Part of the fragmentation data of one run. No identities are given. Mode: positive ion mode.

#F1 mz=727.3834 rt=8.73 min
669.3236 / 100
671.2859 / 49
427.1297 / 25
670.3484 / 21
672.2614 / 15
727.3876 / 10
613.2267 / 4

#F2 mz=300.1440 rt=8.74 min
283.2729 / 100
300.1407 / 15
282.2964 / 11

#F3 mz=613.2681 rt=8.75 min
313.1200 / 100
557.2069 / 84
613.2692 / 37
369.1827 / 28
283.1095 / 13
501.1440 / 9
245.0940 / 9
181.0262 / 7
227.0470 / 5
189.0311 / 5

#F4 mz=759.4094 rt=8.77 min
401.2086 / 100
245.0937 / 21
701.3563 / 14
241.0629 / 10
227.0683 / 6
691.3127 / 6
575.3499 / 6

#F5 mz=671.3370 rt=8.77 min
615.2764 / 100
370.1864 / 95
614.2729 / 89
369.1830 / 67
671.3394 / 57
558.2104 / 56
559.2128 / 46
371.1888 / 44
314.1238 / 27
313.1203 / 26

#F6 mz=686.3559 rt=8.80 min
669.2748 / 100
630.3229 / 16
668.4199 / 14
627.3878 / 10
357.1479 / 6

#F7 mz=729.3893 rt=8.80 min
670.3203 / 100
669.3798 / 45
614.3856 / 11
613.2285 / 9
671.3094 / 5

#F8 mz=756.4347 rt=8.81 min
669.4662 / 100
613.3564 / 13
670.4133 / 11
647.8623 / 9
505.3798 / 5

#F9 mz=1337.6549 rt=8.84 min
669.3233 / 100
613.2535 / 43
557.1784 / 11

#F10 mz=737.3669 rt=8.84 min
613.2686 / 100
369.1822 / 78
557.2065 / 58
669.3307 / 46
313.1194 / 31
720.2584 / 16
181.0260 / 13
283.1094 / 10
695.2617 / 6
245.0948 / 6

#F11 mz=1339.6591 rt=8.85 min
670.3172 / 100
671.2917 / 61
669.3087 / 58
614.2307 / 43
613.2299 / 29
615.2123 / 22
558.1847 / 9
559.1985 / 8
557.1762 / 8

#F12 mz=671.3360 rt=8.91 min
615.2757 / 100
370.1859 / 87
614.2722 / 71
369.1826 / 57
671.3387 / 55
559.2122 / 48
371.1884 / 45
558.2099 / 44
181.0260 / 24
313.1199 / 23

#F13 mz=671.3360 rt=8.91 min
615.2303 / 100
614.3390 / 98
613.5073 / 16
558.2383 / 7
370.1781 / 7
559.2318 / 6
369.2005 / 4

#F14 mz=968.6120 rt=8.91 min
613.2687 / 100
369.1824 / 77
557.2061 / 61
669.3311 / 49
300.2892 / 33
313.1199 / 32
181.0259 / 14
300.1452 / 11
283.1095 / 10
283.2635 / 8

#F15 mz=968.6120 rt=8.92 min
669.3652 / 100
613.2625 / 17
300.2352 / 12

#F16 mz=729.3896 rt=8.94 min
670.3244 / 100
669.3217 / 41
671.3765 / 25
613.3832 / 12
614.2791 / 8
711.6085 / 5

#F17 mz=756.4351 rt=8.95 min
669.3092 / 100
670.3402 / 24
651.3679 / 17
613.4049 / 13
505.3159 / 12
691.5212 / 7
738.4809 / 6
707.4196 / 5
697.5346 / 5

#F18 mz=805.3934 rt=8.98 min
651.3218 / 100
505.2468 / 85
463.1647 / 16
805.3964 / 12

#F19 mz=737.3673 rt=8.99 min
613.2689 / 100
369.1823 / 55
557.2069 / 49
669.3314 / 45
195.0418 / 24
313.1198 / 22
546.2568 / 19
547.2609 / 7
181.0261 / 7
283.1083 / 7

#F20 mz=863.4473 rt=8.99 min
651.3212 / 100
505.2464 / 64
805.3956 / 31
463.1645 / 6

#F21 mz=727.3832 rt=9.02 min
669.4131 / 100
695.2987 / 6
613.3803 / 4
667.4662 / 4

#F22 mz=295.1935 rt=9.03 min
277.2723 / 100
263.2995 / 42
253.2377 / 18
235.1480 / 15
239.2101 / 10
185.1494 / 9
149.1349 / 9
278.2703 / 7
249.1848 / 6
199.2069 / 5

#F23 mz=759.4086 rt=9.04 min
401.2086 / 100
245.0937 / 20
701.3591 / 12
241.0619 / 11
184.0728 / 7
227.0685 / 5
283.2628 / 5

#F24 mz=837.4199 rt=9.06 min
537.2723 / 100
683.3472 / 61
383.1981 / 49
353.1879 / 49
241.0625 / 16
369.1825 / 15
237.1235 / 14
245.0939 / 10
297.1252 / 7
189.0311 / 5

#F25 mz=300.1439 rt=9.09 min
283.2462 / 100
282.2053 / 18

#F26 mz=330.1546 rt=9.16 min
330.1553 / 100
186.0581 / 22
145.1044 / 14
258.0977 / 2

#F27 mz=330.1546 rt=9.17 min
330.1511 / 100
186.1489 / 21
312.2936 / 15
270.2594 / 11
268.3069 / 10
145.0871 / 7
256.2301 / 6
294.2007 / 6
258.1969 / 5
207.1751 / 4

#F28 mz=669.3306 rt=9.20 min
369.1924 / 100
613.2687 / 97
557.2068 / 65
385.2139 / 61
669.3286 / 37
195.0419 / 37
245.0939 / 31
313.1200 / 27
229.0990 / 27
181.0261 / 16

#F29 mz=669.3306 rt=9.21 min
613.2411 / 100
369.2058 / 25
385.1874 / 16
557.1984 / 7

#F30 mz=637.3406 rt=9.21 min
353.1881 / 100
581.2824 / 100
637.3422 / 99
525.2209 / 26
165.0313 / 14
297.1254 / 13
241.0627 / 8

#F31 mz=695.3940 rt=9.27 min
637.3411 / 100
581.2794 / 38
353.1875 / 15
695.3947 / 15
184.0729 / 5
525.2163 / 5

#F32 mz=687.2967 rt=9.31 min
631.2351 / 100
575.1725 / 84
387.1489 / 70
331.0863 / 27
687.2977 / 22
198.9923 / 21
519.1102 / 16

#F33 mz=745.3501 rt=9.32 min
702.5320 / 100
727.4824 / 72
728.5397 / 34
726.3403 / 33
685.3028 / 31
689.3098 / 26
701.5027 / 25
677.3527 / 21
687.4358 / 19
688.2348 / 16

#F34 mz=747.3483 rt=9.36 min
687.2911 / 100
730.4775 / 77
729.7692 / 51
728.6277 / 31
703.5099 / 29
688.3740 / 27
717.3981 / 20
704.4835 / 19
739.2960 / 17
631.1319 / 17

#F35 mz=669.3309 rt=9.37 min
195.0418 / 100
557.2070 / 47
613.2691 / 44
363.1723 / 16
669.3305 / 12
369.1932 / 11
385.2141 / 7
165.0312 / 7
307.1096 / 5
501.1442 / 4

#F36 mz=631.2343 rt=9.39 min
575.1726 / 100
331.0864 / 94
631.2353 / 27
387.1489 / 25
519.1103 / 24
198.9923 / 12
239.0470 / 5

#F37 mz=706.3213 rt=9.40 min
184.0734 / 100
577.2620 / 17
318.2297 / 17
92.1255 / 17
599.2515 / 17
379.0887 / 17
626.3441 / 16
157.8648 / 15
601.6293 / 15
123.1030 / 14

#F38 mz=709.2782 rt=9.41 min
709.2797 / 100
651.3214 / 25
463.1646 / 2

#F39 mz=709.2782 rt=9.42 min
651.2952 / 100
659.2533 / 14
652.3276 / 13

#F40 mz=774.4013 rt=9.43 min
774.4119 / 100
460.0858 / 85
716.2861 / 75
714.2896 / 45
757.6289 / 43
459.0803 / 35
580.3143 / 30
717.1165 / 26
738.2328 / 25
731.5187 / 21

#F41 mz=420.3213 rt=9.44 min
181.0260 / 100
95.0854 / 13
182.0288 / 11
285.9527 / 7
216.0713 / 5
389.3325 / 5
160.0675 / 5
378.9688 / 5
294.1567 / 5

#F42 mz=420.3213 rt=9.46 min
181.0223 / 100
403.2486 / 44
402.4379 / 23
239.2551 / 21
377.3853 / 21
360.2973 / 16
385.1638 / 15
411.8888 / 15
336.2050 / 13
379.2555 / 13

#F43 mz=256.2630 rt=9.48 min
238.0973 / 100
102.1409 / 75
239.2751 / 41
210.2604 / 38
197.0239 / 34
214.2281 / 30
196.0401 / 29
215.0675 / 26
220.2021 / 26
219.2176 / 22

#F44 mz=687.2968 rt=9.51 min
631.2346 / 100
575.1721 / 81
387.1486 / 69
331.0860 / 26
687.2970 / 22
198.9921 / 21
519.1097 / 16

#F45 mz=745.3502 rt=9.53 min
727.6270 / 100
728.6629 / 53
685.2946 / 33
687.3488 / 24
726.8704 / 23
660.2828 / 22
686.3572 / 17
661.0004 / 12
688.1728 / 10
659.6215 / 8

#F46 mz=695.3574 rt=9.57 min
184.0734 / 100
185.0770 / 13
457.1945 / 7

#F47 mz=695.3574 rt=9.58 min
184.0177 / 100
637.4693 / 24
659.2686 / 21
677.3892 / 16
185.1303 / 15
457.2598 / 12
621.5350 / 10
364.8705 / 9
678.5098 / 7
676.5867 / 7

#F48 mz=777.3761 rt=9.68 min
419.1743 / 100
719.3268 / 17
245.0934 / 11

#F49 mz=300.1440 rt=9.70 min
283.2317 / 100
282.2213 / 32
258.1869 / 9
240.1606 / 7
242.8253 / 6
225.2694 / 6
281.2687 / 5
236.1521 / 5
245.1881 / 4
106.1127 / 4

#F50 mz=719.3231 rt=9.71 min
419.1745 / 100
245.0939 / 19
241.0627 / 10
189.0312 / 8
363.1126 / 5

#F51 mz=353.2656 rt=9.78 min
335.2514 / 100
336.2777 / 38
142.1711 / 31
317.2122 / 27
230.1768 / 24
293.2102 / 23
114.1272 / 22
241.2830 / 18
281.1539 / 18
294.9912 / 16

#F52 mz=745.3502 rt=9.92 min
631.2346 / 100
687.2975 / 66
387.1497 / 21
575.1770 / 20
239.1923 / 7
133.0864 / 7
673.5654 / 6
559.5513 / 6
439.7952 / 5
291.7584 / 5

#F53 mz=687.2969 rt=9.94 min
631.2361 / 100
575.1735 / 80
387.1494 / 71
331.0869 / 25
687.2988 / 23
198.9925 / 21
519.1110 / 15
632.2416 / 8
576.1765 / 5

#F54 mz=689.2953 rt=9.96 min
633.2336 / 100
577.1710 / 76
389.1462 / 58
632.2383 / 25
689.2968 / 23
576.1756 / 20
333.0832 / 19
200.9890 / 16
388.1521 / 15
521.1079 / 13

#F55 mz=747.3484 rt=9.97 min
689.3019 / 100
688.3481 / 42
687.3723 / 15
447.1307 / 10

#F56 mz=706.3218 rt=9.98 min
633.2333 / 100
577.1678 / 47
689.2956 / 44
389.1474 / 34
184.0737 / 20
333.0826 / 9
521.1009 / 7
256.9351 / 7
246.9544 / 6
607.2498 / 6

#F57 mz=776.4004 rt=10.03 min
689.2932 / 100
687.4137 / 17
688.3436 / 12
716.3648 / 6
776.4043 / 5

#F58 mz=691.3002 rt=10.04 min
634.2361 / 100
635.2391 / 92
578.1736 / 77
390.1492 / 60
579.1758 / 58
389.1461 / 44
691.3057 / 36
200.9890 / 28
391.1518 / 26
577.1712 / 20

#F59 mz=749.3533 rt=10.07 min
690.3198 / 100
689.3074 / 51
691.2957 / 31
688.4565 / 6

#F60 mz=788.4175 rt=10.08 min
687.3086 / 100
771.6492 / 31
752.3645 / 28
689.3264 / 22
703.3000 / 15
728.3182 / 13
560.4377 / 12
685.1270 / 12
688.3738 / 9
745.5186 / 8

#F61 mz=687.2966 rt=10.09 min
631.2346 / 100
575.1721 / 76
387.1486 / 66
687.2974 / 23
331.0861 / 23
198.9921 / 19
519.1097 / 15

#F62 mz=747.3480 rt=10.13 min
689.3321 / 100
688.3201 / 40
687.4230 / 14
730.5844 / 5
716.9355 / 4

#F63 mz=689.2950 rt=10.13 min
633.2339 / 100
577.1711 / 74
389.1461 / 56
632.2383 / 24
689.2966 / 22
333.0833 / 21
576.1757 / 18
200.9891 / 16
521.1078 / 14
388.1522 / 13

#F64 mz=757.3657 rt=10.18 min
357.1645 / 100
443.2013 / 69
457.2168 / 17
301.1017 / 12
157.0679 / 9
427.2061 / 7
319.1128 / 6
315.0814 / 6

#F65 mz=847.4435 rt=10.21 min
757.3063 / 100
457.1469 / 34
443.1426 / 13

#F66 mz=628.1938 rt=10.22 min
133.0856 / 100
462.9744 / 57
586.1622 / 55
375.4472 / 53
284.2619 / 49
378.8321 / 47
443.4445 / 47
457.3645 / 47
245.0599 / 46
432.9477 / 46

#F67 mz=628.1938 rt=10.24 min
611.4629 / 100
610.3058 / 35
542.9359 / 30
371.1121 / 29
415.3048 / 29
592.1105 / 23
593.1959 / 19
568.3445 / 17
570.2685 / 16
569.4639 / 13

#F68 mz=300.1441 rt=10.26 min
283.1937 / 100
282.2498 / 34
227.0065 / 24
240.1960 / 10
241.1854 / 10
99.1232 / 8
258.9456 / 8
218.2539 / 8
242.2612 / 7
272.1336 / 6

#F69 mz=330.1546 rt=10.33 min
312.2845 / 100
186.0928 / 61
270.1859 / 61
145.1568 / 20
271.0868 / 18
272.0951 / 18
207.0317 / 17
258.1721 / 16
220.1923 / 16
313.2678 / 15

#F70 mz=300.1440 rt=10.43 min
283.2797 / 100
239.8711 / 38
282.1935 / 28
240.9970 / 18
214.8177 / 13
135.0304 / 12
170.2093 / 12
281.1269 / 11
241.9994 / 11
268.2460 / 10

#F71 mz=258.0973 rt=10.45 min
241.2089 / 100
199.9593 / 44
198.2218 / 33
189.9318 / 31
202.1737 / 31
216.1952 / 29
182.1230 / 24
226.1351 / 21
110.0591 / 17
127.1657 / 16

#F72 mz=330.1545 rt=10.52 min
312.2292 / 100
186.1079 / 74
270.0681 / 71
268.2398 / 28
311.3829 / 28
313.2535 / 25
145.1126 / 19
237.2743 / 19
256.1848 / 17
270.8615 / 14

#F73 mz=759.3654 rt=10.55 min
645.2509 / 100
701.3123 / 96
219.1743 / 41
617.2167 / 28
387.1505 / 25
157.0678 / 25
579.2078 / 22
458.2199 / 21
727.3477 / 19
401.2064 / 18

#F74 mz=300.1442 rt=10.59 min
283.2073 / 100
282.1976 / 80
240.0325 / 50
242.0036 / 27
255.2635 / 21
241.1434 / 20
214.8792 / 14
272.1740 / 13
258.1767 / 10
245.0849 / 9

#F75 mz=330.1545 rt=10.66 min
298.2892 / 100
88.0882 / 48
186.0925 / 13
312.2994 / 8
270.2557 / 6
268.3276 / 5
311.2580 / 4

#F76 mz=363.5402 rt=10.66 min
149.0237 / 100
318.2779 / 55
90.1257 / 50
114.0171 / 42
140.1085 / 37
240.9543 / 37
175.8899 / 37

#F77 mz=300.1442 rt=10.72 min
283.3159 / 100
282.2044 / 55
264.1609 / 14
189.2275 / 13
240.0147 / 11
225.1395 / 10
265.1597 / 9
214.9877 / 8
89.1246 / 8
266.3246 / 7

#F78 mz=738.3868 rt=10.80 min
548.2779 / 100
721.4934 / 9
720.3604 / 7
678.7106 / 6
549.2765 / 6
702.4642 / 4

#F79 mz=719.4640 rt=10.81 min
607.2375 / 100
184.0734 / 65
191.1431 / 34
192.1466 / 25
663.2993 / 19
551.1750 / 12
301.1402 / 6
135.0803 / 5
185.0769 / 5
193.1493 / 5

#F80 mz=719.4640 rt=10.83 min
702.3746 / 100
663.2922 / 18
646.3596 / 18
701.1514 / 9
719.4604 / 7
645.4995 / 7

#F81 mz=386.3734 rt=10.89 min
368.1638 / 100
369.2491 / 91
350.2709 / 69
329.3905 / 47
257.2629 / 39
326.2204 / 36
330.1897 / 33
282.1960 / 30
314.2793 / 25
185.9554 / 24

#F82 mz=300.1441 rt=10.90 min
283.2807 / 100
282.2058 / 82
242.2420 / 14
232.2029 / 11
281.0310 / 10
168.0072 / 9
256.1920 / 9
190.2278 / 8
170.0165 / 5
241.2131 / 5

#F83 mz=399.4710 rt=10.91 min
115.0724 / 100
358.4447 / 40
213.0547 / 39
199.0730 / 26
146.0922 / 17
296.2944 / 11
143.0096 / 6
353.3206 / 6
376.4562 / 6
214.0882 / 5

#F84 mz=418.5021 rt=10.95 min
376.4558 / 100
377.4592 / 24
98.9751 / 11
357.4393 / 7

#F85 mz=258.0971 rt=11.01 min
240.1960 / 100
241.1964 / 39
198.1100 / 32
205.2381 / 20
199.0818 / 16
216.9298 / 14
186.1251 / 14
222.0888 / 12
215.0599 / 10
184.2136 / 9

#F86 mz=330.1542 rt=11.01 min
256.2593 / 100
100.1260 / 40
255.2422 / 30
312.3110 / 27
257.3022 / 11
101.1115 / 11
313.3051 / 7
311.3426 / 4

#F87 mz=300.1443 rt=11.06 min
283.2947 / 100
282.1827 / 51
245.0338 / 6
240.2654 / 5

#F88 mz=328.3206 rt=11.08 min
255.2342 / 100
100.1050 / 35

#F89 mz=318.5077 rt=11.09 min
95.1126 / 100
111.0848 / 77
110.1297 / 16
128.1198 / 12
300.1432 / 10
229.1860 / 7
92.0877 / 7
122.1621 / 6
236.2872 / 5
153.1532 / 5

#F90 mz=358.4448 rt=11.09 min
358.4448 / 100
214.0897 / 1
145.1042 / 1

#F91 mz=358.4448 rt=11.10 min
341.2056 / 100
340.2834 / 69
322.0563 / 22
298.1420 / 18
330.2408 / 14
284.2244 / 13
323.3607 / 12
301.0431 / 10
316.1503 / 9
299.2409 / 9

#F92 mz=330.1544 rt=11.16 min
330.1552 / 100
186.0580 / 13
145.1044 / 8
256.2354 / 3
100.1118 / 2
258.0979 / 1
255.2320 / 1
101.1150 / 1

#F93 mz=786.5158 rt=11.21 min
533.1472 / 100
769.5983 / 24
374.1002 / 18
728.4072 / 15
768.5537 / 11
750.3159 / 9
487.2390 / 8
435.2230 / 7
726.5873 / 6
671.0126 / 6

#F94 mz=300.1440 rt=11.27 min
283.1709 / 100
282.3046 / 50
240.2130 / 22
168.0794 / 19
256.1281 / 13
93.1064 / 10
173.1328 / 9
273.3250 / 9
255.0491 / 7
243.3033 / 7

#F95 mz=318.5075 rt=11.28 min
111.1345 / 100
256.2752 / 14
277.2464 / 13
138.1622 / 10
282.0819 / 9
279.8920 / 9
190.2071 / 8
258.2245 / 7
277.8790 / 6
166.1656 / 6

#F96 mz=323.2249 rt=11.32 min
305.2388 / 100
265.1290 / 17
263.2191 / 16
286.9474 / 15
306.3099 / 15
255.1597 / 12
281.3242 / 11
295.2491 / 10
207.0814 / 9
192.9619 / 9

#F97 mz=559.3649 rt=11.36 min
541.4244 / 100
542.3925 / 78
503.1566 / 63
501.0789 / 38
427.4101 / 28
523.1348 / 28
544.8458 / 23
418.1693 / 18
499.1172 / 18
345.6699 / 17

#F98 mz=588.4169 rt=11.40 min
571.3889 / 100
501.3773 / 83
502.7227 / 48
531.0261 / 45
530.1909 / 44
552.1555 / 42
553.4656 / 28
570.4932 / 22
315.1626 / 19
334.2911 / 15

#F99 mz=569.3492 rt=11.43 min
445.2498 / 100
389.1874 / 87
501.3129 / 55
476.6662 / 5
430.8335 / 5
333.1187 / 4
463.8252 / 4

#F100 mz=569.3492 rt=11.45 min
501.3014 / 100
551.3157 / 9
533.3190 / 5
511.1786 / 5
552.4622 / 5
509.2198 / 4

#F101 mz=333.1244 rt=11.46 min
277.0625 / 100
333.1251 / 82

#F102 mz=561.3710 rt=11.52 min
505.2140 / 100
502.2804 / 66
501.1736 / 49
543.4427 / 44
504.2396 / 35
525.0004 / 31
503.2396 / 24
463.3581 / 23
542.7724 / 22
361.2798 / 20

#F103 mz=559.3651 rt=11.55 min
503.1960 / 100
541.4103 / 8
542.4435 / 5

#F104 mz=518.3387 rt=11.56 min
389.1834 / 100
445.2477 / 93
501.3128 / 39
396.3218 / 16
263.9130 / 15
112.9051 / 15
140.8705 / 15
283.8781 / 15
254.9240 / 15
160.0095 / 14

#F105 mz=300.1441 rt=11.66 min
282.1705 / 100
283.3170 / 77
189.1591 / 25
258.1200 / 24
240.2261 / 23
241.1545 / 20
257.1510 / 8
169.9285 / 8
180.0759 / 7
109.1203 / 5

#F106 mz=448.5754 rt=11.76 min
147.0459 / 100
148.0658 / 15
128.0324 / 13
104.0451 / 9
105.0238 / 6

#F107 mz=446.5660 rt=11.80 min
147.0478 / 100
128.0215 / 14
104.0325 / 10
105.0464 / 6

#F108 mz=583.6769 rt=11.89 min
525.4378 / 100
523.1523 / 48
524.3304 / 41
565.2708 / 37
566.4360 / 35
219.1414 / 32
547.1291 / 30
551.5268 / 27
493.5238 / 17
548.3101 / 16

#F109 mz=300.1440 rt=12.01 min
283.2434 / 100
282.2364 / 55
242.0075 / 20
262.0329 / 12
215.1070 / 11
264.2157 / 10
241.0381 / 8
232.2682 / 8
197.1844 / 8
108.0306 / 7

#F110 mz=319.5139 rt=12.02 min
301.2870 / 100
95.0713 / 15
109.0965 / 14
151.1312 / 11
137.1042 / 9
263.2924 / 9
135.1251 / 9
149.1456 / 8
179.2231 / 8
121.0811 / 7

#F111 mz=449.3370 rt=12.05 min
147.0989 / 100
116.0587 / 31
366.1660 / 31
233.9225 / 30
289.8551 / 28
166.1416 / 27

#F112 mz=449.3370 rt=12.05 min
431.2409 / 100
389.4325 / 75
290.2682 / 53
432.4967 / 52
390.8257 / 46
433.1832 / 34
291.2457 / 28
142.1784 / 27
349.1957 / 22
308.2668 / 16

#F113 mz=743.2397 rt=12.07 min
725.4086 / 100
658.0604 / 65
683.4086 / 59
685.4525 / 58
675.2635 / 50
184.1081 / 45
706.5544 / 45
726.3085 / 43
684.5748 / 42
682.7454 / 36

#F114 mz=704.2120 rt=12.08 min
669.1063 / 100
447.1558 / 60
445.0987 / 34
431.0745 / 31
373.0691 / 27
667.9789 / 26
687.3697 / 22
371.0941 / 21
429.0834 / 18
430.1900 / 17

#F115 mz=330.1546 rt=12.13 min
330.1591 / 100
186.0346 / 27
312.2674 / 15
268.3307 / 11
270.2875 / 9
313.2758 / 9
207.1183 / 5
311.2848 / 4
269.3366 / 3
237.2304 / 2

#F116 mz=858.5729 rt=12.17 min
773.1816 / 100
822.3140 / 92
841.5430 / 73
798.2696 / 42
801.3453 / 35
800.3702 / 34
706.9897 / 33
774.0719 / 24
840.1048 / 21
814.2063 / 20

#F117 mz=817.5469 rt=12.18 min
632.2712 / 100
576.2688 / 70
688.3049 / 20
219.1454 / 7
575.6536 / 4

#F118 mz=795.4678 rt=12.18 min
437.2663 / 100
611.4066 / 91
311.2581 / 48
401.2085 / 24
227.0681 / 24
612.4116 / 18
127.0154 / 14
438.2699 / 13
281.2473 / 11
245.0938 / 9

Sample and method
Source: Homo sapiens
Acquired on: LTQ Velos ETD
Sample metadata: material: cerebrospinal fluid; clinical group: reference population (no known metabolic disease); method: lipidomics LC-MS/MS positive mode
Study: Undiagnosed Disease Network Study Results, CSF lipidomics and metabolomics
